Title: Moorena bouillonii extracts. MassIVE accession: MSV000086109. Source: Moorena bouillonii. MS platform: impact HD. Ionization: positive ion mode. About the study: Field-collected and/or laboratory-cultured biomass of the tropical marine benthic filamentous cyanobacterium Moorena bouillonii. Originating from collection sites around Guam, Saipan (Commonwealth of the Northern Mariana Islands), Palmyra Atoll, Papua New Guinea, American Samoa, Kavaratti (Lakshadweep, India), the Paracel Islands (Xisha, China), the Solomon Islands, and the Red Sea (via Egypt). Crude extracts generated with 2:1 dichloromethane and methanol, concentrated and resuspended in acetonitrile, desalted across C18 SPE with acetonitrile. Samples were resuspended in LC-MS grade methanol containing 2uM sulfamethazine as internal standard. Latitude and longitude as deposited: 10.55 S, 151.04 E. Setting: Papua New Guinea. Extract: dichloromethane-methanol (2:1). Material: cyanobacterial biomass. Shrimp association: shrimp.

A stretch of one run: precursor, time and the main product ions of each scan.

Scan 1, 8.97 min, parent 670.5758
123.017 1.6 / 167.046 1.4 / 180.077 1.6 / 209.063 1.6 / 283.246 1.3 / 311.285 2.0 / 374.260 37.7 / 375.263 8.9 / 393.288 1.4 / 667.578 6.9 / 667.660 2.2 / 668.578 2.6 / 668.637 2.2 / 670.576 100.0

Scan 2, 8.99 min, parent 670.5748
248.184 1.5 / 283.252 2.7 / 311.286 1.8 / 334.224 1.1 / 374.259 35.3 / 375.262 8.3 / 393.294 3.1 / 667.573 6.7 / 667.660 2.0 / 668.585 2.8 / 668.614 3.5 / 668.666 2.2 / 670.574 100.0

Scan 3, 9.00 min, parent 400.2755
311.133 2.1 / 400.276 100.0

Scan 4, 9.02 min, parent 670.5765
248.185 1.5 / 374.259 42.0 / 375.263 7.4 / 667.578 3.5 / 667.664 1.3 / 668.567 2.9 / 668.621 3.4 / 670.575 100.0

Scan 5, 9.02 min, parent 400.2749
109.040 2.4 / 158.941 2.9 / 239.072 2.6 / 400.275 100.0

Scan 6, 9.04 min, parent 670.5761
167.048 1.6 / 283.251 3.4 / 311.282 2.6 / 374.259 41.7 / 375.264 10.4 / 376.267 1.8 / 667.579 5.1 / 668.574 1.6 / 668.634 2.1 / 670.576 100.0

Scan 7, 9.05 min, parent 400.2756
158.944 2.5 / 400.275 100.0

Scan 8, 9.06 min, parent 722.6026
104.033 9.1 / 105.042 6.5 / 259.101 3.5 / 456.322 1.4 / 600.527 5.9 / 601.530 1.6 / 602.528 3.4 / 685.438 7.7 / 719.540 1.9 / 719.592 2.5 / 719.654 1.8 / 720.563 2.9 / 720.668 2.7 / 722.604 100.0

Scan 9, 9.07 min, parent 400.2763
364.307 2.4 / 398.266 3.1 / 400.276 100.0

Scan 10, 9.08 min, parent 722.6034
104.035 4.5 / 105.041 9.3 / 259.098 2.0 / 272.105 1.9 / 591.302 1.6 / 600.522 7.5 / 601.553 1.7 / 602.552 2.7 / 685.439 3.6 / 686.463 1.5 / 719.601 2.6 / 719.661 1.8 / 720.654 2.3 / 722.603 100.0

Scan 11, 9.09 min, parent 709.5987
644.566 1.4 / 706.608 2.3 / 706.675 1.3 / 707.469 2.2 / 707.584 3.6 / 709.600 100.0

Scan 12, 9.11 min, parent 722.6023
104.033 7.8 / 105.041 7.2 / 259.097 2.1 / 350.367 2.1 / 600.526 6.5 / 601.529 2.7 / 602.528 2.7 / 685.430 6.7 / 686.444 3.1 / 719.541 2.3 / 719.592 2.7 / 720.598 2.7 / 720.649 2.3 / 722.603 100.0

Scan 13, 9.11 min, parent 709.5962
311.286 1.3 / 551.335 1.4 / 663.458 1.4 / 706.602 2.7 / 706.656 1.9 / 707.172 2.4 / 707.587 3.7 / 709.597 100.0

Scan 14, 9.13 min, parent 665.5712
196.974 1.8 / 283.252 2.9 / 297.149 6.0 / 311.280 3.2 / 374.258 34.0 / 380.382 1.5 / 387.185 4.3 / 662.434 1.5 / 662.514 1.6 / 662.577 1.9 / 663.459 3.4 / 663.547 3.6 / 663.640 1.8 / 665.571 100.0

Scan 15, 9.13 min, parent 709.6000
205.179 1.2 / 706.598 2.0 / 706.642 2.1 / 707.167 2.0 / 707.446 1.3 / 707.482 1.7 / 707.606 4.6 / 707.657 2.6 / 709.598 100.0

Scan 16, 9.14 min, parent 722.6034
104.034 5.3 / 105.041 11.8 / 226.935 1.6 / 277.173 1.6 / 600.527 3.7 / 601.532 3.1 / 602.521 1.8 / 685.434 4.2 / 686.447 4.0 / 719.555 1.7 / 719.650 2.7 / 722.602 100.0

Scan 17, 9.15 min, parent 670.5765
167.046 1.5 / 248.183 2.1 / 374.259 42.3 / 375.262 12.3 / 667.577 3.1 / 670.575 100.0

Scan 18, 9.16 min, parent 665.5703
226.938 1.7 / 269.114 2.1 / 283.251 1.7 / 284.253 1.7 / 297.147 6.7 / 298.150 2.3 / 311.284 3.0 / 374.260 28.7 / 387.186 4.1 / 662.546 2.2 / 663.464 2.5 / 663.551 2.6 / 663.608 2.1 / 665.571 100.0

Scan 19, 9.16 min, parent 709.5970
311.291 1.5 / 352.275 2.8 / 607.382 1.5 / 706.613 2.7 / 707.172 1.8 / 707.352 1.6 / 707.469 1.6 / 707.612 4.9 / 707.668 3.1 / 709.597 100.0

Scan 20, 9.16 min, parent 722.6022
104.033 5.4 / 105.042 9.2 / 106.044 1.9 / 261.095 1.6 / 600.525 7.0 / 601.536 5.1 / 602.537 3.8 / 603.527 1.5 / 685.435 6.2 / 686.448 2.7 / 719.574 2.2 / 720.595 2.6 / 722.602 100.0

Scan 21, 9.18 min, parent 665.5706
167.045 2.0 / 248.187 1.8 / 297.149 4.7 / 298.153 3.0 / 299.129 2.4 / 311.285 2.0 / 374.260 35.1 / 387.184 3.5 / 495.261 1.9 / 662.447 1.4 / 662.502 1.4 / 663.559 3.2 / 663.636 1.6 / 665.570 100.0

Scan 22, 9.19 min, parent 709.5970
158.944 2.1 / 311.284 1.8 / 469.347 1.8 / 536.971 2.2 / 671.002 1.7 / 706.573 2.2 / 706.620 3.3 / 706.716 1.7 / 707.567 3.8 / 707.620 2.4 / 709.599 100.0

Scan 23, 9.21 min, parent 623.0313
331.944 8.5 / 351.950 7.1 / 373.957 4.9 / 393.964 16.9 / 413.970 9.7 / 415.967 12.8 / 455.982 17.2 / 457.978 5.0 / 475.989 21.5 / 477.984 37.7 / 540.004 93.3 / 541.006 11.2 / 558.015 30.2 / 623.031 100.0

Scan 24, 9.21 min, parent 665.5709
297.147 2.1 / 299.128 1.3 / 311.285 2.3 / 374.260 15.1 / 387.181 2.2 / 663.469 2.7 / 663.563 1.0 / 663.663 1.1 / 665.571 100.0

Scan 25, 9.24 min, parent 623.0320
290.914 4.2 / 331.944 8.8 / 351.950 6.3 / 393.964 15.0 / 413.972 10.1 / 415.966 9.6 / 455.982 13.6 / 457.978 4.9 / 475.989 19.4 / 477.985 29.5 / 540.004 80.2 / 541.005 9.7 / 558.015 28.2 / 623.031 100.0

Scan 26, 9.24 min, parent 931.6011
503.241 10.1 / 565.279 56.2 / 566.287 36.3 / 567.286 9.5 / 593.275 39.7 / 594.279 12.9 / 607.256 21.1 / 653.298 89.1 / 654.304 37.9 / 655.302 10.0 / 799.558 8.5 / 885.555 33.5 / 886.560 18.8 / 931.599 100.0

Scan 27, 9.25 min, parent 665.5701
121.074 1.4 / 158.941 1.7 / 283.251 2.6 / 311.282 1.7 / 374.259 15.7 / 392.268 1.3 / 622.037 1.4 / 650.552 1.2 / 662.614 1.3 / 663.457 2.8 / 663.551 3.5 / 663.601 1.4 / 665.570 100.0

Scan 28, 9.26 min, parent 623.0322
289.931 6.3 / 331.945 9.5 / 351.952 6.7 / 393.964 17.4 / 413.972 10.1 / 415.966 11.4 / 455.983 13.7 / 457.977 4.5 / 475.991 16.0 / 477.986 28.6 / 540.004 82.2 / 541.006 8.3 / 558.015 23.8 / 623.032 100.0

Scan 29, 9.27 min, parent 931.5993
565.278 49.3 / 566.283 31.0 / 567.288 7.7 / 593.273 34.6 / 594.280 12.9 / 606.247 7.7 / 607.257 21.1 / 608.258 8.8 / 653.296 78.2 / 654.302 32.8 / 655.306 9.7 / 885.557 26.1 / 886.560 17.2 / 931.599 100.0

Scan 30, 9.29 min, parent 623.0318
289.931 6.8 / 331.943 10.5 / 351.951 7.3 / 353.944 4.9 / 393.962 20.7 / 413.970 12.2 / 415.967 14.0 / 455.983 17.0 / 475.990 21.4 / 477.985 35.2 / 540.004 95.0 / 541.007 10.6 / 558.015 28.0 / 623.032 100.0

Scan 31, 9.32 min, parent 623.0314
289.931 7.1 / 331.942 10.2 / 351.951 7.0 / 393.964 19.3 / 413.971 14.2 / 415.965 12.1 / 455.982 19.2 / 457.979 5.7 / 475.990 20.3 / 477.985 36.9 / 540.004 88.5 / 541.007 10.5 / 558.015 30.0 / 623.032 100.0

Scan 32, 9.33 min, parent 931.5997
565.277 50.7 / 566.284 36.7 / 593.277 31.1 / 594.280 13.5 / 607.254 23.0 / 608.257 8.9 / 653.297 76.6 / 654.302 31.9 / 655.303 10.1 / 799.559 7.8 / 844.586 7.9 / 885.558 31.7 / 886.560 18.1 / 931.597 100.0

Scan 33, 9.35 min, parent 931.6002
503.241 7.9 / 565.278 53.1 / 566.285 36.4 / 567.286 9.5 / 593.275 33.3 / 594.280 15.9 / 607.255 21.5 / 608.257 8.6 / 653.298 77.5 / 654.302 35.8 / 655.297 7.9 / 885.557 23.8 / 886.559 18.3 / 931.599 100.0

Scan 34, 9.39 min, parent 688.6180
155.028 2.0 / 169.043 2.6 / 184.865 1.9 / 225.113 2.9 / 330.305 1.7 / 406.316 3.9 / 600.524 5.6 / 601.525 2.2 / 602.527 2.4 / 685.442 5.6 / 685.688 1.8 / 686.450 2.1 / 686.660 2.2 / 688.618 100.0

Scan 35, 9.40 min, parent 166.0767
83.029 16.0 / 107.031 11.2 / 123.066 18.6 / 124.060 100.0 / 125.057 9.9 / 136.062 5.6 / 148.063 9.2 / 164.100 5.1 / 166.073 6.5

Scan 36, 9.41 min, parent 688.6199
184.869 4.1 / 216.905 2.5 / 225.114 2.8 / 252.861 1.9 / 294.186 2.5 / 330.305 2.9 / 408.314 2.2 / 600.525 3.8 / 618.543 2.2 / 685.434 2.5 / 686.438 1.9 / 686.621 2.2 / 686.676 2.1 / 688.619 100.0

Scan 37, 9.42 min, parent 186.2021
74.063 14.9 / 146.054 4.9 / 186.202 100.0

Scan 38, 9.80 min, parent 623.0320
289.931 5.7 / 331.943 10.5 / 351.952 7.2 / 393.964 20.5 / 413.970 13.4 / 415.966 13.0 / 455.983 17.4 / 457.978 5.9 / 475.989 19.4 / 477.985 33.4 / 540.004 88.4 / 541.007 10.8 / 558.015 28.9 / 623.032 100.0

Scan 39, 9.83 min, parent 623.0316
289.931 7.3 / 331.944 11.2 / 351.951 8.4 / 393.964 21.0 / 413.971 14.9 / 415.967 12.4 / 455.983 18.0 / 457.979 6.1 / 475.989 22.2 / 477.985 34.9 / 540.004 89.9 / 541.006 10.2 / 558.015 30.0 / 623.032 100.0

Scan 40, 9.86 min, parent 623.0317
289.930 5.4 / 331.944 11.4 / 351.951 8.0 / 393.963 21.7 / 413.971 13.3 / 415.966 11.5 / 455.983 16.3 / 457.979 5.8 / 475.989 20.9 / 477.985 33.2 / 540.004 89.4 / 541.006 9.8 / 558.014 28.3 / 623.031 100.0

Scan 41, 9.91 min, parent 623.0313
289.932 6.2 / 331.944 10.5 / 351.952 6.5 / 393.963 19.4 / 413.970 12.1 / 415.967 11.6 / 455.983 16.7 / 457.978 5.5 / 475.990 19.7 / 477.986 32.5 / 540.004 87.0 / 541.006 9.4 / 558.015 28.0 / 623.032 100.0
